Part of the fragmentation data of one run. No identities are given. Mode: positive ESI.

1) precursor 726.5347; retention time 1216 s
strong (>30%): 364.3410 365.2963 366.2901 708.6452
medium (5-30%): 361.3410 362.3275 363.3495 707.6390

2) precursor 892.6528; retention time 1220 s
strong (>30%): 761.6257 834.6448
medium (5-30%): 760.6478 833.7282 874.7116
weak (<5%): 490.5202 550.2871 762.7029 832.6819 875.6946

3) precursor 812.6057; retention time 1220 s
strong (>30%): 184.0319
medium (5-30%): 185.0483 186.0527

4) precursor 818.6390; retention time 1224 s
strong (>30%): 759.6198 760.7053
medium (5-30%): 184.0437 676.9675 689.8336
weak (<5%): 458.3981 504.3799 676.0243 678.2715 690.5082 800.5840

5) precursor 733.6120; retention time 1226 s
strong (>30%): 184.0734
medium (5-30%): 185.0769 186.0776

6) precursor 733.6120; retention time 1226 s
strong (>30%): 184.0509
medium (5-30%): 185.0805 186.1830 715.7004

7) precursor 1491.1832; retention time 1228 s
strong (>30%): 731.6965 760.6816 943.7549
medium (5-30%): 774.7361
weak (<5%): 745.8197

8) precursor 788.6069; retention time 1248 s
strong (>30%): 184.0755
medium (5-30%): 185.0914
weak (<5%): 186.0625

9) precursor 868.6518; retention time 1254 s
strong (>30%): 502.3788 808.5917 810.6517
medium (5-30%): 506.4280 584.4439 603.6196 809.6697
weak (<5%): 266.1412 569.0849 588.5211 612.2975 768.2594 832.7893 850.9029

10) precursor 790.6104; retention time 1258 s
strong (>30%): 184.0736 185.0772 186.0780
medium (5-30%): 187.0815
weak (<5%): 124.9999

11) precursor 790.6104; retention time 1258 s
strong (>30%): 184.0225 185.0520 186.0619
medium (5-30%): 187.0470
weak (<5%): 790.6204

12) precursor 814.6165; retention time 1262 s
strong (>30%): 184.0665
medium (5-30%): 185.1411 186.1791 502.3776 506.3864
weak (<5%): 505.4716 507.2054 551.6017 603.7197 754.6249

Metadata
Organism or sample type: Homo sapiens
Mass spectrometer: LTQ Velos ETD
Clinical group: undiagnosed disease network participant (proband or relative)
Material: blood plasma
Method: LC-MS/MS lipidomics positive mode
Dataset: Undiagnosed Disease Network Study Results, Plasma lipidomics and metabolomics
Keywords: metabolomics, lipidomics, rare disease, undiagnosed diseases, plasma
